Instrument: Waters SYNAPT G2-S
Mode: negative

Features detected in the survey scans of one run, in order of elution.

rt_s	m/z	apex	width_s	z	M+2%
534	953.431	2.1e2	12	-	-
535	793.402	1.4e3	77	-	-
535	297.244	7.2e2	6	-	-
535	500.227	5.5e2	25	-	-
535	367.247	4.7e2	7	-	-
537	269.213	3.2e2	7	-	-
538	363.183	2.3e2	20	-	-
540	794.405	6.8e2	51	-	-
540	500.729	3.9e2	12	-	-
541	433.236	1.5e3	19	1	-
541	610.375	1.2e3	8	1	-
541	345.171	7.7e2	11	1	-
541	387.216	2.7e2	7	-	-
541	529.069	2.3e2	4	-	-
542	297.244	2.2e3	4	1	-
543	571.290	1.5e3	28	1	6
543	955.461	7.1e2	13	-	-
544	794.411	6.2e2	11	1	-
545	505.298	3.5e2	7	-	-
546	717.359	3.2e2	8	-	-
546	595.294	2.6e2	9	-	-
547	453.202	1.0e3	7	1	-
547	295.227	5.9e2	4	-	-
547	429.264	5.5e2	6	-	-
547	397.170	4.6e2	6	-	-
547	718.367	4.5e2	6	-	-
547	956.465	3.5e2	27	-	-
547	293.180	3.3e2	6	-	-
548	313.110	5.3e2	5	-	-
549	423.169	2.2e2	11	-	-
551	362.205	1.3e3	4	-	-
551	292.131	1.0e3	5	-	-
551	731.375	2.7e2	6	-	-
552	271.227	7.2e2	7	-	-
553	508.342	2.6e3	3	-	-
554	415.249	3.7e3	4	1	-
554	521.266	6.7e2	6	-	-
555	194.906	2.8e2	21	-	-
556	359.187	5.3e2	6	1	-
556	118.925	2.8e2	28	-	-
557	339.127	5.0e2	7	-	-
558	200.987	2.5e2	16	-	-
560	955.463	3.0e2	6	-	-
562	330.174	3.6e2	22	-	-
563	745.394	1.2e3	6	1	11
563	467.217	9.0e2	10	1	-
563	717.364	4.7e2	6	1	-
563	327.255	4.6e2	4	-	-
563	427.178	3.4e2	6	-	-
564	271.227	3.3e3	4	-	-
564	348.188	2.4e2	10	-	-
564	541.027	2.4e2	12	-	-
565	429.265	1.5e3	8	1	-
565	299.259	7.2e2	8	1	-
565	265.145	4.9e2	11	-	-
565	429.191	4.1e2	10	-	-
565	178.050	2.8e2	23	-	-
565	343.192	2.7e2	11	-	-
565	295.190	2.4e2	3	-	-
565	377.242	2.1e2	5	-	-
566	171.958	2.6e2	15	-	-
567	189.039	3.8e2	12	-	-
568	253.217	3.0e3	3	-	-
568	526.040	3.0e2	8	-	-
569	403.158	2.5e3	8	-	-
569	351.148	8.5e2	3	-	-
569	297.243	5.3e2	4	-	-
570	349.002	4.5e2	38	-	-
570	439.185	4.2e2	11	-	-
571	955.463	2.2e2	19	-	-
573	253.050	3.3e2	11	-	-
573	457.232	3.2e2	15	-	-
574	377.194	7.8e2	9	-	-
574	117.928	6.3e2	17	-	-
574	547.017	3.3e2	17	-	-
574	258.990	3.0e2	14	-	-
574	375.183	2.2e2	10	-	-
575	347.220	4.3e3	4	-	-
575	134.894	1.9e3	4	1	48
575	377.196	8.7e2	11	-	-
575	401.158	6.4e2	3	-	-
575	431.189	6.3e2	10	-	-
575	409.236	5.1e2	10	1	-
575	551.247	4.0e2	4	1	-
575	112.985	3.6e2	22	-	-
575	289.144	2.8e2	15	-	-
575	371.129	2.6e2	21	-	-
575	200.984	2.3e2	7	-	-
576	114.934	3.6e2	11	-	-
576	363.183	2.5e2	17	-	-
577	106.040	3.5e2	11	-	-
577	793.408	3.0e2	6	-	-
579	433.333	3.8e2	6	-	-
580	269.046	3.2e2	28	-	-
580	339.149	2.3e2	9	-	-
581	413.270	3.2e3	5	-	-
581	547.017	4.1e2	21	-	-
581	145.051	2.4e2	8	-	-
582	457.317	6.4e2	6	-	-
582	134.895	6.0e2	9	-	-
582	183.950	2.8e2	12	-	-
582	168.002	2.2e2	13	-	-
584	525.034	9.8e2	57	-	-
584	369.145	8.1e2	19	1	-
584	199.995	4.7e2	9	-	-
584	498.930	4.3e2	9	-	-
585	367.158	2.2e3	7	1	-
585	265.108	5.8e2	12	-	-
585	171.958	2.7e2	14	-	-
587	206.898	2.2e2	12	-	-
588	302.161	9.1e2	33	-	-
588	189.039	3.7e2	19	-	-
588	541.031	2.2e2	47	-	-
588	267.233	2.2e2	9	-	-
589	526.035	2.5e2	12	-	-
592	141.939	3.4e2	15	-	-
592	489.158	2.6e2	9	-	-
592	120.056	2.4e2	17	-	-
592	485.349	2.4e2	8	-	-
592	407.172	2.2e2	12	-	-
593	383.188	6.2e2	13	-	-
595	473.183	4.5e2	9	-	-
595	228.979	3.1e2	18	-	-
595	529.066	2.7e2	21	-	-
595	256.846	2.3e2	8	-	-
595	401.083	2.1e2	11	-	-
595	377.275	2.0e2	16	-	-
596	116.928	3.6e3	91	-	-
596	451.201	1.8e3	11	1	11
596	571.285	4.3e2	6	-	-
596	130.041	3.3e2	18	-	-
596	379.273	2.1e2	12	-	-
597	353.164	2.3e3	4	-	-
597	365.234	7.5e2	20	1	-
597	379.268	3.3e2	4	-	-
597	437.221	3.3e2	13	-	-
597	351.218	2.9e2	6	-	-
597	562.988	2.4e2	14	-	-
597	218.987	2.3e2	10	-	-
598	415.251	2.7e2	5	-	-
598	344.154	2.2e2	16	-	-
599	377.270	4.7e2	9	-	-
599	499.366	4.1e2	4	-	-
599	200.987	3.6e2	4	-	-
599	135.970	3.2e2	7	-	-
599	217.853	3.1e2	19	-	-
599	452.208	2.9e2	3	-	-
599	134.035	2.7e2	17	-	-
599	118.924	2.7e2	26	-	-
600	379.179	2.6e3	4	-	-
600	349.236	1.6e3	4	-	-
600	347.186	7.8e2	6	-	-
600	147.067	3.1e2	11	-	-
600	251.129	3.0e2	8	-	-
601	285.117	4.7e2	11	-	-
601	341.006	2.5e2	6	-	-
601	439.160	2.4e2	9	-	-
601	433.188	2.1e2	10	-	-
601	378.011	2.1e2	17	-	-
603	216.854	1.0e3	43	-	-
603	279.123	3.6e2	10	-	-
603	194.905	2.9e2	26	-	-
603	218.983	2.4e2	12	-	-
603	218.997	2.3e2	10	-	-
604	153.019	4.0e2	9	-	-
604	321.045	3.1e2	6	-	-
606	232.976	2.2e2	28	-	-
607	199.850	4.0e2	24	-	-
607	353.142	3.8e2	26	-	-
607	341.141	2.5e2	12	-	-
608	369.143	2.7e2	10	-	-
608	303.163	2.4e2	11	-	-
610	369.174	2.0e3	4	1	-
610	136.891	6.3e2	26	-	-
610	407.187	4.9e2	4	-	-
610	558.004	3.1e2	3	-	-
611	191.950	4.4e2	34	-	-
611	263.059	3.9e2	15	-	-
611	435.204	3.0e2	13	-	-
612	140.939	1.6e3	57	-	-
612	238.836	4.5e2	25	-	-
612	124.944	2.8e2	15	-	-
613	182.950	3.5e3	54	-	-
613	541.033	2.6e2	26	-	-
613	578.991	2.4e2	23	-	-
613	135.894	2.4e2	26	-	-
614	200.858	8.3e2	43	-	-
617	369.174	2.1e3	5	-	-
617	437.222	3.9e2	17	-	-
617	283.987	2.6e2	17	-	-
617	321.044	2.6e2	14	-	-
618	134.894	1.2e3	46	-	-
618	395.190	3.1e2	4	-	-
618	165.980	2.3e2	11	-	-
618	248.973	2.2e2	17	-	-
620	197.950	4.8e2	9	-	-
620	141.939	3.4e2	19	-	-
620	206.963	2.3e2	11	-	-
621	125.928	4.9e2	11	-	-
622	100.933	8.4e2	85	-	-
